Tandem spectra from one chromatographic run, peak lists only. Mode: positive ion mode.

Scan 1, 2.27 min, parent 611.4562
[279.2298,27]|[280.2362,19]
[295.1942,77]|[313.2041,40]
[524.3651,13]|[551.4363,100]
[558.4587,32]|[569.4445,15]
[576.4712,66]|[594.4783,44]

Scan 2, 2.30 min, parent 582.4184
[104.1069,3]|[184.0730,14]
[506.3622,5]|[524.3714,100]
[582.4231,10]

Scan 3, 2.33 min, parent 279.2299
[98.9762,100]|[149.0231,62]
[158.9969,67]|[159.0322,29]
[177.0087,17]|[177.0439,9]
[201.0458,36]|[219.0186,10]
[219.0552,18]|[279.2318,11]

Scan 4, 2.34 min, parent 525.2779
[86.0979,5]|[104.1082,23]
[105.1112,4]|[124.9999,8]
[184.0739,100]|[185.0769,21]
[341.3049,3]|[342.3086,5]
[506.3593,12]|[507.3647,35]

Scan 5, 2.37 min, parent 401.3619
[119.0858,55]|[120.0890,55]
[152.0620,15]|[383.3315,73]
[384.2270,98]|[401.3575,100]

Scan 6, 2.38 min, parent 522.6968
[104.1080,25]|[184.0714,100]
[259.1568,6]|[468.3792,13]
[486.4172,17]|[504.3505,63]
[504.4254,87]|[505.2493,17]
[505.4016,22]|[505.4206,9]

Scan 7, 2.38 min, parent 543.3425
[104.1082,9]|[162.9483,2]
[240.1002,2]|[316.9542,2]
[341.3062,5]|[459.2115,3]
[506.2920,4]|[506.3597,17]
[513.8120,6]|[543.3459,100]

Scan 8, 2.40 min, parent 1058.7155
[184.0732,1]|[506.3615,1]
[524.3716,11]|[525.3748,3]
[526.3769,3]|[546.3536,3]
[627.4790,1]|[797.0244,2]
[1047.7312,18]|[1058.7206,100]

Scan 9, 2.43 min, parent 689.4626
[184.0738,13]|[397.2217,11]
[415.2322,8]|[416.2354,7]
[484.3695,12]|[547.8441,6]
[548.3238,5]|[629.4302,8]
[654.4658,21]|[689.4645,100]

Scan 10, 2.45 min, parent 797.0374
[104.1080,5]|[184.0738,7]
[386.0614,3]|[487.2805,9]
[506.3592,6]|[524.3702,47]
[538.3881,2]|[546.3543,56]
[794.4894,3]|[797.0369,100]

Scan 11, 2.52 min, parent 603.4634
[321.2106,100]|[322.2665,2]
[323.2747,6]|[339.2207,30]
[395.1773,2]|[603.4680,85]

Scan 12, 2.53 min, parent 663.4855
[184.0737,3]|[321.2104,98]
[339.2218,34]|[381.2347,8]
[603.4661,100]

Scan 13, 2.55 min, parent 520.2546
[147.0198,9]|[175.0191,4]
[241.0555,5]|[321.0287,35]
[335.1769,3]|[377.0929,100]
[433.1509,35]|[447.1631,6]
[503.2322,77]|[520.2545,21]

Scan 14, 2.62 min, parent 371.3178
[57.0865,4]|[59.0633,4]
[101.0629,25]|[111.0458,5]
[129.0536,99]|[147.0659,45]
[194.1987,7]|[259.1893,8]
[371.3205,100]

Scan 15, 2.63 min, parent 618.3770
[88.1134,33]|[337.2292,11]
[338.2416,7]|[339.2520,7]
[340.2568,23]|[531.2781,11]
[618.3785,100]

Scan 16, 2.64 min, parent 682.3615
[184.0736,1]|[479.3458,1]
[525.1662,3]|[525.1927,2]
[581.2425,17]|[622.4290,2]
[637.3040,22]|[659.2808,3]
[659.2907,2]|[682.3632,100]

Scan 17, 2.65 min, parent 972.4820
[525.1800,2]|[581.2418,16]
[637.3048,100]|[654.3312,26]
[972.4811,18]

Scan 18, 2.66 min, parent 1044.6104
[391.2834,6]|[581.2419,9]
[637.3047,100]|[654.3298,39]
[1044.6061,15]

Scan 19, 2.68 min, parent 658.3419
[528.1882,6]|[529.1839,6]
[583.2475,5]|[584.2522,16]
[585.2543,34]|[638.3056,8]
[639.3162,8]|[640.3120,22]
[641.3194,100]|[658.3375,18]

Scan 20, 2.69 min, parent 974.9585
[581.2426,16]|[582.2458,9]
[637.3035,100]|[638.3065,41]
[639.3090,31]|[640.3153,18]
[654.3307,16]|[655.3330,9]
[659.2874,52]|[974.9569,38]

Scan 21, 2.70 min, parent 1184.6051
[119.0860,3]|[307.1175,2]
[397.2017,5]|[411.1802,3]
[531.2748,100]|[548.3010,11]
[637.3068,10]|[654.3322,3]
[1184.5990,48]

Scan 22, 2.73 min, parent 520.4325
[184.0750,34]|[239.1611,31]
[251.2015,27]|[279.2282,26]
[377.0939,40]|[433.1564,73]
[467.3986,21]|[485.4007,27]
[503.2333,96]|[503.4070,100]

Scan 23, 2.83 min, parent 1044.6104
[391.2823,7]|[581.2379,7]
[637.3036,100]|[654.3286,45]
[1044.6161,20]

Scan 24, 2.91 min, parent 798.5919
[113.1322,2]|[149.0230,22]
[167.0344,8]|[261.1476,4]
[279.1586,8]|[391.2827,100]
[408.3109,3]|[738.4162,2]
[798.5815,15]

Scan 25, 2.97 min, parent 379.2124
[149.0291,16]|[172.9420,13]
[214.9527,100]|[232.9596,11]
[249.0758,15]|[256.9607,17]
[256.9841,11]|[258.9461,56]
[275.0237,16]|[319.0070,21]

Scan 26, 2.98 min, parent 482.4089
[89.0616,10]|[133.0851,16]
[177.1135,27]|[283.1793,71]
[411.3566,11]|[447.3802,31]
[465.3322,9]|[465.3672,36]
[465.3951,32]|[482.4040,100]

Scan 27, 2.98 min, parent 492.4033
[102.1294,100]|[251.0451,23]
[307.1100,51]|[320.3305,15]
[338.3451,21]|[363.1689,79]
[411.0847,9]|[419.2330,47]
[475.2971,82]|[492.4058,37]

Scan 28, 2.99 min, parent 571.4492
[133.0848,14]|[281.2373,10]
[377.3433,11]|[378.3418,100]
[413.2635,36]|[518.4691,7]
[553.4094,28]|[554.4424,14]

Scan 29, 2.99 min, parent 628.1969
[223.0651,22]|[267.0061,12]
[281.0527,13]|[341.0190,16]
[355.0668,78]|[371.0988,100]
[429.0909,17]|[445.1137,21]
[593.1561,15]|[628.2023,16]

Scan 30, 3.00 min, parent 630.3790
[100.1135,12]|[119.0866,8]
[355.0724,9]|[356.0710,11]
[357.0687,15]|[371.0955,10]
[373.0998,17]|[531.2750,44]
[612.4002,7]|[630.3810,100]

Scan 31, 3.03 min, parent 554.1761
[207.0317,9]|[223.0635,31]
[266.9992,21]|[281.0517,24]
[297.0842,7]|[355.0700,89]
[371.1010,100]|[429.0865,6]
[537.1494,8]|[554.1730,22]

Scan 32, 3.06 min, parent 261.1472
[54.9889,14]|[98.9769,100]
[99.9778,17]|[141.0047,38]
[141.0380,12]|[158.9989,31]
[160.0002,96]|[160.0320,83]
[201.0537,31]|[226.1864,15]

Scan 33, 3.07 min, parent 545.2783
[165.0310,10]|[183.0430,19]
[229.0006,37]|[379.0994,9]
[379.1154,8]|[435.1693,100]
[545.2864,7]

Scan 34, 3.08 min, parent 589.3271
[59.0630,43]|[422.9079,3]
[556.1853,8]|[589.3209,100]

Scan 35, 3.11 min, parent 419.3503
[85.1032,13]|[127.1471,12]
[149.0247,62]|[289.2174,25]
[289.2570,18]|[299.2333,19]
[301.2526,19]|[401.3418,36]
[401.3599,14]|[419.3452,100]

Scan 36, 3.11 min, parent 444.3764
[279.9880,8]|[323.2230,17]
[324.2272,100]|[325.2435,3]
[381.3707,12]|[384.2443,14]
[427.2919,13]|[444.3779,16]

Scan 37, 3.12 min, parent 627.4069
[219.1733,100]|[219.1953,2]
[349.3886,6]|[567.3741,3]
[610.3718,5]|[610.4066,5]
[627.4102,41]

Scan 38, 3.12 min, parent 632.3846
[59.0620,4]|[184.0690,2]
[358.0789,8]|[632.3781,100]

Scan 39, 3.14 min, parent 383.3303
[277.1202,6]|[323.2264,100]
[341.2380,35]|[359.2538,3]
[383.3319,76]

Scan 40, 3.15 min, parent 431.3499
[95.0921,3]|[131.9768,5]
[371.1854,2]|[413.3287,9]
[431.3528,100]

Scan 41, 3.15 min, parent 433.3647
[119.0836,1]|[120.0922,1]
[367.2937,3]|[415.3583,11]
[416.2159,5]|[416.2584,11]
[433.3643,100]

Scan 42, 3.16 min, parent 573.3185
[119.0838,21]|[133.0653,6]
[133.1018,11]|[161.1297,23]
[161.1418,6]|[277.2225,11]
[295.2262,20]|[305.1706,6]
[555.4396,24]|[573.3128,100]

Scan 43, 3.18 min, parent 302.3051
[105.0329,19]|[133.1051,24]
[160.9770,23]|[163.0708,17]
[175.1452,18]|[209.1135,40]
[249.1939,54]|[267.1967,37]
[285.2372,58]|[285.2849,100]

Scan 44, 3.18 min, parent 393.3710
[149.0240,100]|[150.0268,85]
[151.0291,54]|[168.0376,15]
[169.0401,14]|[261.1565,7]
[280.1653,11]|[281.1633,11]
[351.2902,8]|[352.3113,93]

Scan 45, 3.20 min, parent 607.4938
[323.2238,100]|[341.2356,46]
[359.2435,3]|[431.3802,5]
[590.4991,8]|[607.4990,79]

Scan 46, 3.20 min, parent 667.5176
[309.2100,25]|[323.2249,28]
[327.2210,10]|[341.2366,12]
[383.2488,7]|[401.2536,1]
[415.2680,1]|[607.4944,24]
[625.5056,1]|[667.5143,100]

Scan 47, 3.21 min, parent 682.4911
[324.1841,10]|[327.2916,9]
[338.2041,15]|[356.2088,4]
[398.2184,5]|[430.2491,7]
[608.4511,3]|[622.4785,3]
[664.4799,14]|[682.4926,100]

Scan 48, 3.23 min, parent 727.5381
[309.2105,12]|[323.2253,11]
[327.2196,6]|[341.2363,5]
[383.2510,8]|[443.2682,23]
[607.4971,13]|[667.5179,100]
[685.5269,4]|[727.5402,8]

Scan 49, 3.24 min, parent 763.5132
[309.2099,16]|[327.2198,6]
[383.2457,8]|[401.2558,9]
[419.2249,9]|[635.4946,13]
[653.5006,17]|[667.5265,3]
[727.5359,29]|[763.5167,100]

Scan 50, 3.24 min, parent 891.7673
[184.0728,11]|[323.2231,57]
[341.2338,16]|[547.3446,14]
[547.4260,16]|[607.4965,100]
[625.4930,12]|[735.5159,10]
[795.4903,15]|[891.7661,56]

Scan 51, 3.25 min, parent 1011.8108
[309.2088,4]|[383.2442,2]
[635.4937,2]|[653.5004,3]
[667.5165,100]|[685.5260,3]
[727.5354,10]|[951.7889,3]
[1011.8105,87]

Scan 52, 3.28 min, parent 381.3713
[102.1313,36]|[260.9512,87]
[278.9756,90]|[321.2063,97]
[341.2327,100]|[363.3254,34]

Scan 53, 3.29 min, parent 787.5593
[184.0707,24]|[379.2008,30]
[380.2196,16]|[397.2924,29]
[443.2699,100]|[653.4828,18]
[667.5148,65]|[727.4954,23]
[727.5521,24]|[787.5638,99]

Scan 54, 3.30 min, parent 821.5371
[294.1070,12]|[456.2142,11]
[506.1909,32]|[562.2541,41]
[586.3489,12]|[618.3182,89]
[674.3798,32]|[730.4467,11]
[804.5181,65]|[821.5433,100]

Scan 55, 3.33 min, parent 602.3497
[322.2771,8]|[481.2034,88]
[482.2309,85]|[500.2233,100]

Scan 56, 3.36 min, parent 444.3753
[59.0628,40]|[217.9622,4]
[235.9784,4]|[324.2174,15]
[324.2291,29]|[363.3655,16]
[384.2487,16]|[409.3836,11]
[427.2988,35]|[444.3694,100]

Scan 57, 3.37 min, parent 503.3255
[59.0630,14]|[113.0694,7]
[113.1137,6]|[309.2132,18]
[323.2238,100]|[341.2328,78]
[383.2556,44]|[443.2627,44]
[485.3564,34]

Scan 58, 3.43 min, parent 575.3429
[119.0846,21]|[161.1301,15]
[277.2234,26]|[389.3424,12]
[439.3630,33]|[461.3738,12]
[557.4334,27]|[557.4655,40]
[558.4659,13]|[575.3408,100]

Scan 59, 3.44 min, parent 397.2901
[149.0220,21]|[150.0243,26]
[155.0298,12]|[173.0433,43]
[216.9540,16]|[256.9650,17]
[285.1720,50]|[337.2369,13]
[380.2206,48]|[397.2919,100]

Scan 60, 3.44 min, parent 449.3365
[59.0632,100]|[449.3351,61]

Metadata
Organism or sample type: Homo sapiens
Sample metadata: time: visit 4; clinical group: metabolic syndrome; material: plasma
Title: Metabolomics Workbench ST000663 - GNPS - Metabolic Syndrome Plasma Lipidomics
